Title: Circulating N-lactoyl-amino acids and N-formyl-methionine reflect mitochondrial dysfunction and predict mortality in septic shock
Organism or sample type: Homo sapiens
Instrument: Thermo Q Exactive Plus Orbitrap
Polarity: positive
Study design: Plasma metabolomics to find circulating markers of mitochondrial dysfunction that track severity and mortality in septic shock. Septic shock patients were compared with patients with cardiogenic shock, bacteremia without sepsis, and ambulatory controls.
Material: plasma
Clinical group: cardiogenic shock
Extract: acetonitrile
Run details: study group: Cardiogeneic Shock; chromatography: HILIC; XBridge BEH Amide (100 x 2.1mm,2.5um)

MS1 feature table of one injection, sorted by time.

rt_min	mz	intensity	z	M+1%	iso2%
2.43	148.097	5.9e4	-	-	-
2.43	251.077	5.2e4	-	-	-
2.43	95.024	4.6e4	-	-	-
2.43	266.105	4.6e4	-	-	-
2.43	364.142	4.4e4	-	-	-
2.43	319.129	4.1e4	-	-	-
2.43	120.081	3.9e4	-	-	-
2.45	468.308	8.2e5	1	27	7
2.45	482.360	5.7e5	1	26	-
2.45	86.060	2.9e5	-	-	-
2.45	142.086	1.4e5	-	-	-
2.45	387.294	5.1e4	-	-	-
2.45	274.183	4.5e4	-	-	-
2.45	367.209	3.7e4	-	-	-
2.45	88.022	3.6e4	-	-	-
2.45	155.118	3.5e4	-	-	-
2.45	194.081	3.3e4	-	-	-
2.47	145.097	1.5e5	-	-	-
2.47	109.032	9.4e4	-	-	-
2.47	462.201	5.9e4	-	-	-
2.47	956.323	5.7e4	-	-	-
2.47	414.321	5.5e4	-	-	-
2.49	338.232	1.4e5	-	-	-
2.49	932.323	1.2e5	1	52	36
2.49	167.079	7.7e4	-	-	-
2.49	595.349	5.3e4	-	-	-
2.49	455.146	5.1e4	-	-	-
2.49	452.277	4.4e4	-	-	-
2.49	492.308	3.8e4	-	-	-
2.49	159.113	3.4e4	-	-	-
2.51	74.096	3.3e5	-	-	-
2.51	550.109	7.4e4	-	-	-
2.51	85.011	4.2e4	-	-	-
2.53	412.305	8.3e4	-	-	-
2.53	455.099	5.6e4	-	-	-
2.53	311.153	4.7e4	-	-	-
2.53	422.196	4.5e4	-	-	-
2.53	279.102	3.7e4	-	-	-
2.55	455.064	3.6e5	-	-	-
2.55	267.055	1.0e5	-	-	-
2.55	283.140	9.5e4	-	-	-
2.55	388.306	9.3e4	-	-	-
2.55	455.362	4.8e4	-	-	-
2.55	162.066	3.2e4	-	-	-
2.57	166.043	1.7e5	-	-	-
2.57	97.011	6.8e4	-	-	-
2.57	128.028	4.1e4	-	-	-
2.59	118.086	7.9e5	-	-	-
2.59	102.066	4.1e5	-	-	-
2.59	114.091	3.9e5	-	-	-
2.59	312.217	3.3e5	-	-	-
2.59	88.076	3.2e5	-	-	-
2.59	139.032	1.3e5	-	-	-
2.59	178.043	9.0e4	-	-	-
2.59	234.043	8.8e4	-	-	-
2.59	141.048	7.4e4	-	-	-
2.59	206.038	6.5e4	-	-	-
2.59	96.044	5.3e4	-	-	-
2.61	156.011	7.9e5	-	-	-
2.61	295.061	4.8e5	1	12	5
2.61	459.027	3.3e5	-	-	-
2.61	223.065	2.6e5	-	-	-
2.61	302.232	2.5e5	1	19	-
2.61	386.290	1.7e5	-	-	-
2.61	147.004	1.6e5	-	-	-
2.61	124.021	1.5e5	-	-	-
2.61	913.061	9.6e4	1	36	-
2.61	540.365	9.5e4	-	-	-
2.61	336.217	7.4e4	-	-	-
2.61	295.050	6.0e4	-	-	-
2.61	108.068	5.6e4	-	-	-
2.61	126.037	3.6e4	-	-	-
2.61	433.314	3.5e4	-	-	-
2.61	134.071	3.4e4	-	-	-
2.61	84.056	3.4e4	-	-	-
2.61	103.448	3.4e4	-	-	-
2.63	132.989	7.0e5	-	-	-
2.63	153.048	4.0e5	-	-	-
2.63	81.045	1.5e5	-	-	-
2.63	119.060	1.0e5	-	-	-
2.63	85.028	7.9e4	-	-	-
2.63	195.070	7.8e4	-	-	-
2.63	456.999	5.7e4	-	-	-
2.63	120.068	5.0e4	-	-	-
2.63	132.048	4.3e4	-	-	-
2.63	460.379	3.9e4	-	-	-
2.63	210.033	3.6e4	-	-	-
2.63	195.022	3.6e4	-	-	-
2.63	178.123	3.2e4	-	-	-
2.65	172.040	1.8e5	-	-	-
2.65	107.060	1.2e5	-	-	-
2.65	208.111	3.7e4	-	-	-
2.65	161.082	3.7e4	-	-	-
2.67	86.060	5.1e5	1	5	-
2.67	112.021	9.0e4	-	-	-
2.67	262.955	8.2e4	-	-	-
2.67	100.021	4.5e4	-	-	-
2.69	455.011	4.5e5	-	-	-
2.69	114.091	4.4e5	-	-	-
2.69	150.058	4.3e5	-	-	-
2.69	118.123	2.3e5	-	-	-
2.69	291.222	1.4e5	-	-	-
2.69	291.219	1.2e5	-	-	-
2.69	113.757	9.5e4	-	-	-
2.69	252.043	9.0e4	-	-	-
2.69	112.039	8.3e4	-	-	-
2.69	85.040	5.9e4	-	-	-
2.69	454.706	5.6e4	-	-	-
2.69	457.006	4.9e4	-	-	-
2.69	90.037	4.8e4	-	-	-
2.69	95.060	4.5e4	-	-	-
2.69	148.000	3.7e4	-	-	-
2.69	221.157	3.6e4	-	-	-
2.69	536.092	3.3e4	-	-	-
2.71	910.069	7.6e5	1	82	30
2.71	384.275	9.9e4	1	27	-
2.71	101.006	8.2e4	-	-	-
2.71	134.984	7.4e4	-	-	-
2.71	325.061	6.9e4	-	-	-
2.71	151.032	6.8e4	-	-	-
2.71	359.262	4.4e4	-	-	-
2.71	199.083	3.7e4	-	-	-
2.71	356.243	3.7e4	-	-	-
2.71	330.227	3.6e4	-	-	-
2.73	128.082	3.6e5	1	7	-
2.73	300.217	3.5e5	1	18	-
2.73	211.119	2.7e5	1	12	-
2.73	454.995	1.6e5	-	-	-
2.73	96.056	8.4e4	-	-	-
2.73	455.360	6.4e4	-	-	-
2.73	402.300	6.3e4	-	-	-
2.73	323.075	4.6e4	-	-	-
2.73	538.349	4.3e4	-	-	-
2.73	454.928	4.2e4	-	-	-
2.75	167.093	3.5e5	1	12	-
2.75	124.087	2.8e5	-	-	-
2.75	140.082	1.9e5	-	-	-
2.75	171.113	1.8e5	-	-	-
2.75	455.089	9.1e4	-	-	-
2.75	152.016	8.6e4	-	-	-
2.75	157.015	5.8e4	-	-	-
2.75	455.108	4.6e4	-	-	-
2.75	449.788	3.4e4	-	-	-
2.77	289.220	2.4e5	-	-	-
2.77	159.092	1.5e5	-	-	-
2.77	576.111	8.9e4	1	25	-
2.77	239.175	3.3e4	-	-	-
2.79	128.082	5.7e5	1	5	-
2.79	358.258	1.9e5	-	-	-
2.79	235.119	1.4e5	-	-	-
2.79	142.061	1.4e5	-	-	-
2.79	129.102	7.7e4	-	-	-
2.79	245.096	7.5e4	-	-	-
2.79	460.031	7.0e4	-	-	-
2.79	220.108	6.3e4	-	-	-
2.79	948.024	5.8e4	-	-	-
2.79	456.067	5.1e4	-	-	-
2.79	103.448	4.7e4	-	-	-
2.79	101.107	4.6e4	-	-	-
2.79	147.055	4.5e4	-	-	-
2.79	312.155	4.5e4	-	-	-
2.79	158.007	4.4e4	-	-	-
2.79	455.118	3.6e4	-	-	-
2.79	229.143	3.5e4	-	-	-
2.79	415.211	3.4e4	-	-	-
2.81	290.230	8.6e4	-	-	-
2.81	131.045	7.2e4	-	-	-
2.81	949.020	6.2e4	-	-	-
2.81	409.032	5.3e4	-	-	-
2.81	124.051	5.0e4	-	-	-
2.81	212.103	4.3e4	-	-	-
2.81	146.081	3.8e4	-	-	-
2.83	100.050	1.4e5	-	-	-
2.83	85.028	1.3e5	-	-	-
2.83	493.168	4.5e4	-	-	-
2.83	248.168	4.3e4	-	-	-
2.83	247.120	4.3e4	-	-	-
2.85	480.017	9.7e4	-	-	-
2.85	167.074	7.6e4	-	-	-
2.85	108.068	5.4e4	-	-	-
2.85	299.124	5.1e4	-	-	-
2.85	138.066	3.7e4	-	-	-
2.85	160.095	3.6e4	-	-	-
2.87	140.082	3.6e5	1	8	-
2.87	271.165	2.0e5	1	16	-
2.87	137.046	1.5e5	-	-	-
2.87	291.249	8.9e4	-	-	-
2.87	313.219	7.6e4	-	-	-
2.87	500.096	7.2e4	-	-	-
2.87	451.324	6.6e4	-	-	-
2.87	291.258	5.0e4	-	-	-
2.87	187.086	5.0e4	-	-	-
2.87	204.123	3.6e4	-	-	-
2.87	294.244	3.4e4	-	-	-
2.89	190.050	2.8e5	1	12	-
2.89	360.274	1.2e5	-	-	-
2.89	243.134	7.8e4	-	-	-
2.89	103.448	5.9e4	-	-	-
2.89	172.097	5.2e4	-	-	-
2.89	455.203	4.6e4	-	-	-
